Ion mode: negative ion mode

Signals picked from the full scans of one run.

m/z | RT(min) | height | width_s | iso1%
1331.653 | 38.46 | 3.5e3 | 11 | 44
1038.509 | 38.50 | 6.7e3 | 13 | 40
705.280 | 38.50 | 5.3e3 | 17 | -
711.328 | 38.50 | 2.6e3 | 8 | -
947.288 | 38.50 | 2.3e3 | 11 | -
645.278 | 38.50 | 1.9e3 | 19 | -
1321.659 | 38.50 | 1.6e3 | 220 | -
1222.504 | 38.53 | 1.1e4 | 11 | 56
1002.533 | 38.53 | 7.1e3 | 13 | 57
524.271 | 38.53 | 6.0e3 | 13 | 51
707.243 | 38.53 | 3.5e3 | 11 | -
349.518 | 38.53 | 2.9e3 | 11 | -
739.323 | 38.53 | 2.8e3 | 12 | 60
1290.494 | 38.53 | 2.1e3 | 9 | -
1273.615 | 38.57 | 6.2e3 | 12 | 59
1227.608 | 38.57 | 5.7e3 | 14 | 65
1184.515 | 38.57 | 3.4e3 | 11 | 67
1178.496 | 38.57 | 2.7e3 | 13 | -
1351.647 | 38.57 | 2.4e3 | 9 | -
1084.457 | 38.57 | 2.3e3 | 9 | 44
831.441 | 38.57 | 1.8e3 | 16 | -
1106.496 | 38.57 | 1.8e3 | 7 | -
945.268 | 38.57 | 1.6e3 | 13 | -
1357.639 | 38.57 | 1.6e3 | 10 | -
1082.461 | 38.57 | 1.5e3 | 11 | -
693.302 | 38.57 | 1.4e3 | 9 | -
659.305 | 38.61 | 1.1e4 | 12 | 59
724.318 | 38.61 | 2.8e3 | 10 | 67
613.299 | 38.61 | 1.9e3 | 10 | 68
1387.648 | 38.61 | 1.4e3 | 10 | -
573.352 | 38.61 | 1.2e3 | 72 | -
395.112 | 38.65 | 2.6e3 | 329 | -
221.963 | 38.65 | 1.7e3 | 69 | -
503.157 | 38.74 | 2.0e3 | 18 | -
1160.553 | 38.74 | 1.2e3 | 11 | -
394.108 | 38.78 | 1.2e4 | 673 | -
1092.565 | 38.78 | 6.0e3 | 13 | 62
863.359 | 38.78 | 5.2e3 | 14 | 39
1243.605 | 38.78 | 3.8e3 | 14 | -
943.218 | 38.78 | 2.7e3 | 13 | 39
784.452 | 38.78 | 2.0e3 | 14 | -
1049.194 | 38.78 | 1.0e3 | 13 | -
414.613 | 38.78 | 1.0e3 | 11 | -
865.200 | 38.78 | 1.0e3 | 16 | -
493.230 | 38.83 | 3.8e3 | 14 | -
1197.600 | 38.83 | 1.3e3 | 11 | -
837.381 | 38.83 | 1.1e3 | 11 | -
1329.641 | 38.87 | 3.0e3 | 11 | 69
595.241 | 38.87 | 2.2e3 | 17 | -
444.091 | 38.87 | 1.8e3 | 280 | -
1375.650 | 38.87 | 1.8e3 | 11 | -
242.944 | 38.87 | 1.7e3 | 449 | -
691.265 | 38.92 | 1.0e4 | 20 | 39
675.270 | 38.92 | 4.6e3 | 17 | 36
931.459 | 38.92 | 2.9e3 | 14 | 62
711.329 | 38.92 | 2.2e3 | 11 | 47
737.270 | 38.92 | 1.5e3 | 22 | -
947.287 | 38.97 | 1.4e4 | 17 | 50
894.349 | 38.97 | 5.5e3 | 14 | 71
440.929 | 38.97 | 3.7e3 | 297 | -
266.965 | 38.97 | 3.3e3 | 318 | -
919.293 | 38.97 | 2.1e3 | 17 | 48
991.314 | 38.97 | 1.1e3 | 14 | -
1015.275 | 38.97 | 1.1e3 | 17 | -
689.249 | 39.02 | 1.1e3 | 20 | -
310.931 | 39.02 | 1.0e3 | 282 | -
916.496 | 39.07 | 2.6e3 | 11 | -
609.315 | 39.16 | 2.6e3 | 17 | 29
579.304 | 39.16 | 1.6e3 | 17 | -
1090.550 | 39.21 | 4.1e3 | 14 | 52
725.327 | 39.21 | 1.5e3 | 17 | 53
1257.584 | 39.25 | 1.4e4 | 14 | 64
651.289 | 39.25 | 5.7e3 | 14 | 60
1211.576 | 39.25 | 1.8e3 | 14 | 80
1325.572 | 39.25 | 1.4e3 | 11 | -
660.313 | 39.30 | 3.8e3 | 11 | 63
891.298 | 39.30 | 1.6e3 | 14 | -
809.254 | 39.44 | 1.1e4 | 14 | 41
855.260 | 39.44 | 4.4e3 | 14 | 41
1125.538 | 39.44 | 2.8e3 | 11 | -
905.276 | 39.44 | 2.5e3 | 17 | 38
459.094 | 39.44 | 1.2e3 | 19 | -
1116.527 | 39.48 | 4.1e3 | 11 | 36
875.392 | 39.48 | 1.9e3 | 14 | -
735.348 | 39.48 | 1.8e3 | 17 | -
1002.535 | 39.48 | 1.5e3 | 11 | -
1038.509 | 39.48 | 1.4e3 | 14 | -
180.973 | 39.48 | 1.2e3 | 58 | -
493.230 | 39.53 | 1.3e3 | 19 | -
721.275 | 39.58 | 2.0e3 | 19 | 39
1317.509 | 39.58 | 1.4e3 | 11 | -
1301.172 | 39.58 | 1.3e3 | 19 | 262
1317.173 | 39.58 | 1.2e3 | 14 | -
1316.839 | 39.58 | 1.2e3 | 11 | 104
705.280 | 39.62 | 1.2e4 | 17 | 38
787.415 | 39.62 | 8.1e3 | 14 | 40
707.296 | 39.62 | 6.4e3 | 17 | 37
733.331 | 39.62 | 2.5e3 | 17 | 36
312.125 | 39.62 | 1.7e3 | 22 | -
515.251 | 39.62 | 1.6e3 | 22 | -
691.320 | 39.62 | 1.3e3 | 25 | -
316.948 | 39.62 | 1.3e3 | 305 | -
387.157 | 39.62 | 1.1e3 | 14 | -
723.291 | 39.67 | 1.5e3 | 17 | 36
962.504 | 39.67 | 9.9e2 | 56 | -
1150.571 | 39.72 | 3.7e3 | 14 | 56
1245.620 | 39.72 | 1.7e3 | 11 | -
555.246 | 39.76 | 1.0e3 | 11 | -
478.061 | 39.81 | 2.6e3 | 667 | -
509.240 | 39.81 | 1.4e3 | 11 | -
673.253 | 39.81 | 1.1e3 | 23 | -
511.220 | 39.86 | 5.1e3 | 14 | 23
477.235 | 39.86 | 1.9e3 | 14 | -
471.224 | 39.86 | 1.1e3 | 14 | -
523.241 | 39.90 | 8.6e3 | 14 | 25
591.229 | 39.90 | 1.7e3 | 14 | -
1273.613 | 39.95 | 2.0e3 | 11 | 47
438.932 | 39.99 | 2.7e3 | 650 | 23
725.324 | 40.04 | 1.1e3 | 11 | -
947.288 | 40.08 | 1.5e3 | 17 | 65
975.318 | 40.13 | 1.4e3 | 11 | -
967.518 | 40.17 | 6.2e3 | 14 | 49
1046.560 | 40.17 | 2.0e3 | 17 | 46
605.281 | 40.17 | 1.2e3 | 19 | -
886.350 | 40.17 | 1.1e3 | 11 | -
971.325 | 40.22 | 1.3e4 | 17 | 51
1160.554 | 40.22 | 9.2e3 | 11 | 53
537.293 | 40.22 | 7.8e3 | 17 | 25
1266.532 | 40.22 | 3.1e3 | 11 | -
1268.533 | 40.22 | 2.7e3 | 16 | -
1082.536 | 40.22 | 2.1e3 | 14 | 55
546.285 | 40.22 | 1.7e3 | 11 | 53
109.481 | 40.22 | 1.1e3 | 123 | -
839.265 | 40.27 | 1.9e3 | 14 | -
442.927 | 40.27 | 1.7e3 | 144 | 20
907.292 | 40.31 | 6.7e3 | 13 | 49
1322.660 | 40.31 | 1.3e3 | 130 | -
278.918 | 40.36 | 1.2e3 | 282 | -
221.963 | 40.40 | 1.9e3 | 577 | -
551.215 | 40.44 | 3.3e3 | 14 | 36
622.397 | 40.44 | 1.8e3 | 12 | -
993.533 | 40.44 | 1.3e3 | 12 | -
991.237 | 40.48 | 4.9e3 | 11 | 42
1097.215 | 40.48 | 4.0e3 | 14 | 52
219.966 | 40.48 | 2.9e3 | 528 | -
899.287 | 40.48 | 2.0e3 | 14 | -
202.315 | 40.48 | 1.8e3 | 9 | -
809.341 | 40.48 | 1.6e3 | 11 | -
180.973 | 40.48 | 1.4e3 | 31 | -
899.224 | 40.48 | 1.4e3 | 9 | -
418.905 | 40.48 | 1.3e3 | 295 | -
426.135 | 40.48 | 1.1e3 | 295 | -
223.479 | 40.48 | 1.1e3 | 19 | -
675.217 | 40.48 | 1.1e3 | 22 | -
809.144 | 40.48 | 9.8e2 | 14 | -
939.215 | 40.52 | 9.7e3 | 14 | 36
160.957 | 40.52 | 7.1e3 | 41 | 9
1158.368 | 40.52 | 6.8e3 | 14 | 60
207.060 | 40.52 | 6.0e3 | 204 | -
889.182 | 40.52 | 5.1e3 | 14 | 39
913.220 | 40.52 | 3.5e3 | 14 | -
945.231 | 40.52 | 3.2e3 | 14 | -
872.252 | 40.52 | 2.7e3 | 11 | -
809.756 | 40.52 | 2.7e3 | 9 | -
707.185 | 40.52 | 2.3e3 | 14 | -
174.956 | 40.52 | 2.0e3 | 204 | -
461.627 | 40.52 | 2.0e3 | 11 | -
1007.201 | 40.52 | 1.9e3 | 14 | -
1051.209 | 40.52 | 1.6e3 | 9 | -
907.222 | 40.52 | 1.6e3 | 11 | -
867.213 | 40.52 | 1.1e3 | 16 | -
967.518 | 40.55 | 1.3e4 | 12 | 52
499.256 | 40.55 | 9.8e3 | 24 | 31
453.250 | 40.55 | 3.8e3 | 27 | 36
921.512 | 40.55 | 2.4e3 | 12 | -
673.221 | 40.55 | 1.8e3 | 24 | -
1035.506 | 40.55 | 1.1e3 | 17 | -
567.244 | 40.59 | 3.0e3 | 22 | -
1062.555 | 40.63 | 1.2e4 | 12 | 52
777.321 | 40.67 | 2.4e3 | 13 | -
775.305 | 40.67 | 1.9e3 | 15 | -
695.315 | 40.67 | 1.9e3 | 15 | -
1101.695 | 40.67 | 1.0e3 | 33 | -
1265.989 | 40.67 | 1.0e3 | 142 | -
578.278 | 40.72 | 9.1e3 | 11 | 49
931.291 | 40.72 | 5.7e3 | 13 | 48
1111.559 | 40.72 | 3.8e3 | 11 | 53
531.182 | 40.72 | 2.5e3 | 16 | -
839.264 | 40.81 | 1.2e3 | 14 | -
737.307 | 40.85 | 3.8e3 | 17 | 39
726.335 | 40.90 | 1.2e3 | 9 | -
371.126 | 40.95 | 1.1e3 | 19 | -
180.973 | 41.00 | 1.0e3 | 60 | -
561.193 | 41.09 | 4.6e3 | 17 | 31
1343.656 | 41.18 | 1.4e3 | 8 | 78
160.957 | 41.27 | 5.4e3 | 44 | -
949.303 | 41.27 | 1.4e3 | 11 | -
981.532 | 41.36 | 2.5e3 | 11 | -
572.066 | 41.36 | 1.0e3 | 103 | -
679.190 | 41.36 | 1.0e3 | 13 | -
282.114 | 41.41 | 9.6e3 | 19 | 13
328.119 | 41.41 | 3.4e3 | 22 | -
497.110 | 41.41 | 2.5e3 | 22 | 27
396.108 | 41.41 | 1.0e3 | 19 | -
162.954 | 41.54 | 3.4e3 | 16 | -
551.215 | 41.54 | 1.5e3 | 16 | -
1007.512 | 41.54 | 1.5e3 | 11 | -
921.308 | 41.54 | 1.3e3 | 11 | -
1169.604 | 41.59 | 1.4e3 | 11 | -
1178.436 | 41.63 | 1.1e3 | 273 | -
1343.655 | 41.68 | 1.5e3 | 13 | -
695.314 | 41.72 | 1.3e3 | 21 | -
1215.687 | 41.81 | 1.1e3 | 162 | -
1120.560 | 41.85 | 1.3e3 | 11 | -
264.634 | 41.85 | 1.3e3 | 16 | -
356.934 | 41.90 | 2.6e3 | 519 | -
665.229 | 41.90 | 2.3e3 | 16 | -
109.481 | 41.90 | 1.1e3 | 123 | -
483.099 | 41.99 | 1.3e3 | 19 | -
263.129 | 42.04 | 5.9e3 | 19 | 20
309.135 | 42.04 | 3.7e3 | 19 | 15
331.117 | 42.04 | 2.8e3 | 19 | -
417.094 | 42.04 | 2.6e3 | 293 | -
612.241 | 42.04 | 1.1e3 | 19 | -
611.330 | 42.09 | 1.7e3 | 14 | -
485.240 | 42.17 | 6.5e3 | 16 | 23
1138.572 | 42.22 | 1.7e3 | 13 | 64
445.245 | 42.31 | 4.2e3 | 16 | 25
689.284 | 42.31 | 2.2e3 | 18 | 32
705.280 | 42.31 | 1.0e3 | 21 | -
358.130 | 42.35 | 1.3e4 | 21 | 19
426.118 | 42.35 | 3.8e3 | 18 | 24
532.095 | 42.35 | 3.7e3 | 21 | 35
661.236 | 42.35 | 3.0e3 | 21 | 43
156.062 | 42.35 | 1.9e3 | 16 | -
675.325 | 42.35 | 1.5e3 | 19 | -
297.101 | 42.39 | 1.4e3 | 19 | -
665.229 | 42.44 | 6.1e3 | 16 | 28
771.206 | 42.44 | 4.4e3 | 16 | 27
298.621 | 42.44 | 1.9e3 | 16 | -
587.213 | 42.44 | 1.8e3 | 16 | -
901.350 | 42.44 | 1.4e3 | 35 | -
900.348 | 42.44 | 1.4e3 | 19 | -
733.217 | 42.44 | 1.1e3 | 16 | -
551.236 | 42.48 | 2.1e3 | 19 | -
350.098 | 42.48 | 1.9e3 | 638 | -
467.178 | 42.48 | 1.0e3 | 30 | -
593.055 | 42.53 | 1.0e3 | 282 | -
1162.532 | 42.57 | 3.8e3 | 16 | 70
491.287 | 42.57 | 2.1e3 | 19 | -
1268.512 | 42.57 | 1.6e3 | 11 | 72
1165.623 | 42.57 | 1.3e3 | 16 | 123
1084.515 | 42.57 | 1.2e3 | 11 | -
631.299 | 42.57 | 1.0e3 | 14 | -
1007.509 | 42.57 | 1.0e3 | 8 | -
174.052 | 42.67 | 1.9e3 | 290 | -
528.902 | 42.67 | 1.1e3 | 55 | -
1087.335 | 42.67 | 1.1e3 | 30 | -
515.121 | 42.75 | 2.3e3 | 19 | 22
929.442 | 42.80 | 3.0e3 | 13 | 52
962.504 | 42.80 | 1.5e3 | 21 | 56
1373.606 | 42.84 | 2.4e3 | 13 | 73
1455.300 | 42.84 | 1.3e3 | 24 | -
851.338 | 42.84 | 1.0e3 | 10 | -
570.070 | 42.88 | 5.0e3 | 670 | -
805.331 | 42.88 | 1.1e3 | 15 | -
288.947 | 42.92 | 8.3e3 | 675 | 11
276.921 | 42.92 | 1.1e3 | 291 | -
507.188 | 42.92 | 1.1e3 | 10 | -
162.954 | 42.97 | 4.2e3 | 92 | -
422.925 | 42.97 | 1.4e3 | 59 | -
530.899 | 42.97 | 1.2e3 | 67 | -
552.066 | 42.97 | 1.0e3 | 309 | -
675.325 | 43.01 | 1.4e4 | 13 | 36
743.313 | 43.01 | 1.2e3 | 10 | -
539.250 | 43.05 | 1.1e4 | 15 | 30
563.235 | 43.05 | 1.0e4 | 15 | 25
495.260 | 43.05 | 3.4e3 | 15 | -
577.287 | 43.05 | 2.5e3 | 22 | -
607.237 | 43.05 | 2.2e3 | 12 | -
519.245 | 43.05 | 2.1e3 | 12 | -
790.357 | 43.05 | 1.5e3 | 14 | -
631.223 | 43.05 | 1.4e3 | 12 | -
527.250 | 43.10 | 2.5e3 | 16 | -
1050.297 | 43.13 | 1.4e3 | 262 | -
1137.664 | 43.13 | 1.2e3 | 115 | -
1454.614 | 43.20 | 1.1e4 | 13 | 226
1470.621 | 43.20 | 5.5e3 | 18 | 43
1470.957 | 43.20 | 4.9e3 | 18 | -
1471.287 | 43.20 | 3.4e3 | 15 | -
287.953 | 43.20 | 1.6e3 | 456 | -
162.954 | 43.24 | 5.2e3 | 26 | -
223.472 | 43.24 | 1.8e3 | 16 | -
174.956 | 43.28 | 1.5e3 | 239 | -
330.200 | 43.28 | 9.9e2 | 57 | -
835.358 | 43.31 | 2.8e3 | 564 | -
795.370 | 43.31 | 1.2e3 | 169 | -
448.117 | 43.31 | 1.2e3 | 516 | -
291.780 | 43.31 | 1.0e3 | 501 | -
660.038 | 43.31 | 9.9e2 | 118 | -
1073.350 | 43.34 | 1.1e4 | 17 | 55
573.291 | 43.38 | 6.1e3 | 14 | 35
1042.646 | 43.38 | 1.9e3 | 399 | -
1052.291 | 43.38 | 1.1e3 | 26 | -
697.214 | 43.41 | 5.2e3 | 673 | -
631.297 | 43.44 | 9.7e3 | 13 | 33
160.957 | 43.44 | 7.8e3 | 191 | -
815.277 | 43.44 | 1.9e3 | 9 | -
355.043 | 43.44 | 1.7e3 | 20 | -
636.166 | 43.44 | 1.4e3 | 27 | -
943.317 | 43.48 | 6.6e3 | 675 | -
483.224 | 43.48 | 2.0e3 | 22 | -
967.511 | 43.51 | 2.6e3 | 10 | -
568.073 | 43.56 | 7.3e3 | 672 | -
901.348 | 43.56 | 1.0e3 | 153 | -
991.550 | 43.60 | 2.4e3 | 10 | -
437.666 | 43.60 | 2.2e3 | 650 | -
162.954 | 43.64 | 4.5e3 | 37 | -
329.699 | 43.64 | 1.8e3 | 663 | -
815.445 | 43.64 | 1.7e3 | 10 | -
834.364 | 43.72 | 1.8e3 | 491 | -
208.063 | 43.76 | 1.1e3 | 93 | -
675.324 | 43.80 | 3.0e3 | 17 | -
1275.626 | 43.80 | 2.0e3 | 12 | -
715.223 | 43.85 | 1.1e3 | 47 | -
663.194 | 43.89 | 5.5e3 | 12 | 27
354.937 | 43.89 | 4.1e3 | 667 | -
301.072 | 43.89 | 1.5e3 | 27 | -
709.199 | 43.89 | 1.2e3 | 15 | -
675.268 | 43.97 | 2.0e3 | 20 | 45
597.240 | 44.01 | 4.1e3 | 15 | 31
659.273 | 44.01 | 2.8e3 | 20 | 33
524.204 | 44.01 | 1.4e3 | 17 | -
224.763 | 44.01 | 1.0e3 | 343 | -
719.351 | 44.10 | 4.2e3 | 15 | 35
615.267 | 44.10 | 1.9e3 | 30 | -
631.298 | 44.10 | 1.4e3 | 15 | -
1215.685 | 44.14 | 1.1e3 | 332 | -
207.060 | 44.30 | 6.0e3 | 437 | -
529.266 | 44.30 | 1.3e3 | 10 | -
727.384 | 44.34 | 6.5e3 | 646 | -
569.076 | 44.38 | 2.1e3 | 663 | -
703.263 | 44.38 | 1.2e3 | 15 | -
555.072 | 44.46 | 2.0e3 | 15 | -
539.250 | 44.50 | 1.3e4 | 17 | 30
495.260 | 44.50 | 5.1e3 | 17 | 32
607.238 | 44.50 | 2.6e3 | 14 | -
1321.654 | 44.50 | 1.7e3 | 119 | 61
759.220 | 44.54 | 1.1e3 | 10 | -
717.328 | 44.58 | 1.3e3 | 10 | -
162.954 | 44.62 | 4.6e3 | 73 | -
833.361 | 44.62 | 3.9e3 | 673 | -
719.195 | 44.62 | 1.7e3 | 343 | -
673.253 | 44.71 | 1.8e3 | 15 | -
701.303 | 44.75 | 9.9e2 | 13 | -
384.079 | 44.79 | 1.3e3 | 638 | -
286.950 | 44.83 | 1.3e4 | 673 | -
1057.361 | 44.83 | 4.7e3 | 15 | 48
719.351 | 44.88 | 2.4e3 | 18 | 35
658.042 | 44.88 | 1.5e3 | 95 | -
571.277 | 44.92 | 7.0e3 | 18 | 29
637.249 | 44.92 | 4.4e3 | 15 | 32
1135.466 | 44.92 | 1.9e3 | 13 | 62
307.634 | 44.92 | 1.4e3 | 15 | -
705.237 | 44.92 | 1.0e3 | 10 | -
1181.607 | 44.92 | 1.0e3 | 28 | 70
1009.452 | 44.96 | 2.5e3 | 15 | 47
977.537 | 45.01 | 3.2e3 | 13 | 67
485.240 | 45.05 | 5.5e3 | 15 | 25
441.250 | 45.05 | 2.7e3 | 18 | -
553.227 | 45.05 | 1.3e3 | 12 | -
979.551 | 45.09 | 2.2e3 | 12 | -
761.325 | 45.13 | 3.0e3 | 15 | 46
248.961 | 45.13 | 1.3e3 | 36 | -
1257.617 | 45.17 | 3.7e3 | 13 | 58
1454.961 | 45.17 | 1.8e3 | 36 | -
412.104 | 45.17 | 1.1e3 | 18 | -
571.240 | 45.26 | 4.9e3 | 18 | 27
301.036 | 45.30 | 1.2e4 | 21 | 17
527.250 | 45.30 | 1.3e3 | 18 | -
1345.667 | 45.39 | 2.0e3 | 11 | -
718.335 | 45.43 | 8.0e3 | 13 | 65
1391.671 | 45.43 | 4.2e3 | 11 | 63
752.329 | 45.43 | 1.5e3 | 11 | 83
435.187 | 45.52 | 4.7e3 | 15 | -
728.387 | 45.52 | 2.9e3 | 646 | -
977.536 | 45.56 | 1.6e3 | 10 | -
761.324 | 45.56 | 1.3e3 | 15 | -
1454.955 | 45.60 | 1.3e3 | 88 | -
1137.662 | 45.60 | 1.2e3 | 336 | -
717.299 | 45.64 | 3.2e3 | 15 | 30
687.268 | 45.68 | 2.4e3 | 15 | 42
1101.691 | 45.73 | 1.0e3 | 87 | -
380.129 | 45.81 | 3.8e3 | 648 | -
1153.534 | 45.81 | 2.5e3 | 13 | -
160.957 | 45.86 | 6.5e3 | 46 | -
613.251 | 45.90 | 2.5e3 | 15 | -
290.944 | 45.90 | 1.6e3 | 665 | -
357.192 | 45.94 | 1.1e3 | 15 | -
1073.389 | 45.99 | 1.8e3 | 10 | -
